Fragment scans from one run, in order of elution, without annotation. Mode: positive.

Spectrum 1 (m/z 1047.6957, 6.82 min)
# mz Relative
104.104 0.122
184.067 0.242
506.340 0.050
524.352 1.000
525.355 0.235
526.356 0.041
1047.695 0.102

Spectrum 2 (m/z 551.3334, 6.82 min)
# mz Relative
98.981 0.027
104.103 0.035
106.047 0.017
155.005 0.048
173.014 0.051
184.066 0.066
281.995 0.011
287.135 0.013
293.273 0.025
367.306 0.230
368.310 0.076
380.301 0.046
465.228 0.015
489.265 0.019
506.340 0.031
524.246 0.011
524.352 0.013
551.334 1.000

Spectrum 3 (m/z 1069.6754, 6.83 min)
# mz Relative
104.104 0.542
105.109 0.056
184.065 0.064
487.260 0.350
488.261 0.132
489.267 0.042
506.330 0.063
524.349 0.267
525.357 0.040
538.367 0.060
546.332 1.000
546.418 0.050
547.335 0.348
548.336 0.120
1069.673 0.155

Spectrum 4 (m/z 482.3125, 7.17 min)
# mz Relative
98.985 0.144
121.056 0.110
135.136 0.114
140.067 0.134
142.029 0.107
156.077 0.114
177.024 0.122
179.008 0.110
182.982 0.138
184.070 0.273
305.962 0.112
310.303 0.165
322.972 0.107
331.124 0.112
337.191 0.209
341.298 1.000
342.300 0.362
371.238 0.109

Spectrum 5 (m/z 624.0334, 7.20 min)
# mz Relative
477.988 0.056
540.005 0.118
558.016 0.043
622.028 1.000

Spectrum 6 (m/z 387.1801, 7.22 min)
# mz Relative
107.080 0.116
119.083 0.203
139.984 0.090
161.089 0.101
168.854 0.087
175.010 1.000
177.003 0.083
198.992 0.086
215.202 0.085
227.043 0.097
233.925 0.083
251.093 0.085
299.148 0.112
301.204 0.090
315.804 0.094
331.123 0.254
346.428 0.095
368.211 0.087

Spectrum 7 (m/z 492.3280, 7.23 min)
# mz Relative
142.022 0.047
155.005 0.148
184.067 0.099
320.321 1.000
321.325 0.198
338.331 0.375
339.335 0.122
418.289 0.086
474.320 0.141
492.331 0.180

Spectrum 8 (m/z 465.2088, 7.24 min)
# mz Relative
174.979 0.014
176.010 0.020
193.041 0.016
195.077 0.015
253.041 0.018
256.071 0.015
268.154 0.015
294.297 0.056
295.299 0.015
309.103 0.067
321.216 0.016
333.111 0.015
353.088 0.016
379.140 0.028
409.149 0.208
410.147 0.037
463.273 0.035
465.208 1.000

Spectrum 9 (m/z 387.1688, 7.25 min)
# mz Relative
108.051 0.085
119.077 0.211
121.101 0.080
147.109 0.105
175.004 1.000
176.007 0.076
177.115 0.105
187.977 0.094
195.124 0.082
225.028 0.070
227.034 0.127
250.072 0.073
275.054 0.094
285.280 0.086
295.010 0.070
331.110 0.312
332.110 0.098
351.910 0.084

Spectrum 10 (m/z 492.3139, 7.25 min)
# mz Relative
98.978 0.052
109.098 0.062
155.000 0.126
184.062 0.049
320.311 1.000
321.312 0.298
331.115 0.047
332.112 0.046
338.320 0.439
339.324 0.074
373.244 0.050
474.299 0.141
475.306 0.058
492.314 0.181

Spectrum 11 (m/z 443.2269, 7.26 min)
# mz Relative
175.005 0.660
176.980 0.057
176.999 0.067
181.013 0.068
184.067 0.061
193.015 0.075
199.025 0.060
215.049 0.053
227.036 0.099
231.063 0.382
232.073 0.068
249.069 0.050
275.050 0.243
331.110 1.000
332.112 0.185
385.263 0.057
387.168 0.260
441.213 0.100

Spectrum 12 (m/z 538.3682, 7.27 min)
# mz Relative
104.104 0.170
124.995 0.047
163.011 0.053
172.093 0.040
184.067 1.000
185.069 0.052
301.127 0.045
355.308 0.058
520.359 0.082
538.369 0.127

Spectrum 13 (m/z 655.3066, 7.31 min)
# mz Relative
119.082 0.295
175.010 0.202
181.023 0.541
184.069 0.417
231.074 0.233
257.052 0.254
283.104 0.248
284.104 0.242
313.114 0.758
339.168 0.188
369.174 1.000
370.179 0.300
487.123 0.203
543.181 0.858
599.241 0.668
600.250 0.374
653.419 0.267
655.306 0.946

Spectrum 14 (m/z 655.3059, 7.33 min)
# mz Relative
119.081 0.147
181.024 0.188
184.073 0.240
216.152 0.158
227.043 0.215
283.105 0.178
289.209 0.124
313.114 0.449
369.175 0.547
370.179 0.186
487.119 0.207
543.184 1.000
544.186 0.189
599.244 0.767
600.250 0.246
601.242 0.213
653.404 0.132
655.303 0.505

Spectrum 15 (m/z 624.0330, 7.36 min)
# mz Relative
184.073 0.050
393.970 0.045
477.987 0.055
540.005 0.138
558.014 0.040
622.029 1.000

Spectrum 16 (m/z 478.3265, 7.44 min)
# mz Relative
73.979 0.515
143.090 0.407
156.077 0.515
184.075 0.784
199.048 0.389
213.017 0.563
240.117 0.401
248.024 0.395
265.061 0.389
276.939 0.521
288.894 0.389
308.332 1.000
309.343 0.425
339.291 0.599
341.299 0.587
399.151 0.437
419.251 0.485
478.322 0.988

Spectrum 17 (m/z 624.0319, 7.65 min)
# mz Relative
393.969 0.049
475.993 0.050
477.988 0.068
540.004 0.142
558.015 0.048
622.029 1.000

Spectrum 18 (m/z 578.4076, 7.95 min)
# mz Relative
104.105 0.147
105.071 0.048
105.112 0.047
124.999 0.084
156.141 0.058
173.136 0.046
184.071 1.000
185.077 0.113
290.023 0.048
301.140 0.139
351.950 0.047
395.347 0.130
396.351 0.069
418.260 0.048
465.228 0.057
550.200 0.046
562.416 0.047
578.408 0.221

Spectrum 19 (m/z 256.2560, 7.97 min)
# mz Relative
93.067 0.084
98.959 0.084
100.069 0.090
102.095 0.109
115.959 0.120
117.954 0.089
119.081 0.095
133.973 0.084
138.991 0.127
140.005 0.084
142.118 0.092
187.863 0.086
200.194 0.120
204.857 0.092
215.882 0.115
225.002 0.101
234.885 0.089
256.256 1.000

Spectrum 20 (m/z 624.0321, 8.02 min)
# mz Relative
477.987 0.051
540.005 0.115
558.016 0.045
622.029 1.000

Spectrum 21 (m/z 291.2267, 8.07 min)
# mz Relative
95.048 0.133
107.058 0.079
109.100 0.147
115.960 0.164
119.085 0.079
137.126 0.076
155.970 0.081
161.096 0.177
166.086 0.083
175.068 0.083
179.103 1.000
180.107 0.219
184.122 0.084
193.000 0.104
204.170 0.077
235.165 0.151
239.901 0.083
279.886 0.090

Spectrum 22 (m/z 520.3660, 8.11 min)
# mz Relative
98.983 0.074
104.105 0.062
123.085 0.055
142.025 0.051
169.928 0.062
198.048 0.069
221.225 0.046
224.063 0.053
294.965 0.048
319.151 0.050
348.356 1.000
349.361 0.105
366.366 0.296
367.366 0.096
405.320 0.051
446.330 0.126
502.359 0.078
520.360 0.239

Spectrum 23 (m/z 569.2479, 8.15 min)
# mz Relative
117.069 0.078
121.104 0.081
184.080 0.074
215.074 0.072
229.149 0.084
264.268 0.086
272.048 0.081
288.097 0.074
334.966 0.076
383.345 0.075
384.355 0.074
410.207 0.074
424.214 0.081
430.138 0.075
490.209 0.089
494.265 0.095
504.335 0.093
569.249 1.000

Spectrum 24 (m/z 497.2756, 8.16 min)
# mz Relative
104.107 0.142
105.070 0.120
141.999 0.135
184.073 0.348
186.091 0.140
187.150 0.120
229.936 0.115
243.176 0.111
255.041 0.120
283.176 0.124
349.204 0.129
441.215 0.330
441.247 0.206
442.217 0.154
452.667 0.115
454.907 0.122
486.142 0.117
497.277 1.000

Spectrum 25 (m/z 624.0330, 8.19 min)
# mz Relative
477.987 0.043
540.005 0.134
558.015 0.045
622.029 1.000

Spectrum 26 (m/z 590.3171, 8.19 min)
# mz Relative
116.146 0.135
121.100 0.141
122.975 0.139
155.013 0.133
163.070 0.156
193.103 0.174
195.013 0.147
226.842 0.133
245.946 0.135
254.099 0.137
275.076 0.137
293.248 0.139
300.964 0.137
312.195 0.137
538.245 0.158
554.874 0.154
576.345 0.174
590.319 1.000

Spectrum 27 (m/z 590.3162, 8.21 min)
# mz Relative
98.987 0.097
111.077 0.094
114.088 0.100
135.032 0.096
152.055 0.093
153.025 0.118
184.071 0.167
242.077 0.097
281.209 0.103
311.192 0.125
315.184 0.102
339.219 0.118
363.175 0.147
365.025 0.118
409.358 0.112
477.168 0.103
504.345 0.099
590.317 1.000

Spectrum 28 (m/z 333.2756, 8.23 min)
# mz Relative
105.031 0.126
135.121 0.154
139.967 0.120
160.957 0.112
187.150 0.126
191.141 0.114
196.022 0.140
201.171 0.120
211.079 0.124
217.847 0.110
219.191 0.142
231.122 0.122
245.102 0.144
271.973 0.128
286.870 0.128
313.056 0.116
331.207 0.114
333.274 1.000

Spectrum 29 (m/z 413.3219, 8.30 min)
# mz Relative
109.104 0.076
154.981 0.077
161.106 0.087
180.960 0.130
183.032 0.069
227.068 0.065
227.106 0.070
234.879 0.065
251.277 0.065
261.130 0.066
275.026 0.065
301.141 0.066
321.205 0.108
337.203 0.145
341.179 0.069
352.122 0.071
357.222 0.122
413.323 1.000

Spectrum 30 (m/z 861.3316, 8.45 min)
# mz Relative
125.003 0.149
138.056 0.189
146.980 0.126
155.009 0.123
167.107 0.132
184.074 1.000
186.074 0.277
204.086 0.612
251.252 0.132
339.287 0.177
366.145 0.279
396.324 0.116
466.345 0.130
512.192 0.121
603.528 0.181
604.543 0.142
639.534 0.123
649.319 0.128

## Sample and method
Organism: Homo sapiens
Mass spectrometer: maXis
This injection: material: gastrointestinal mucosal biopsy or stool; method: organic extract, maXis
Study: Human dataset
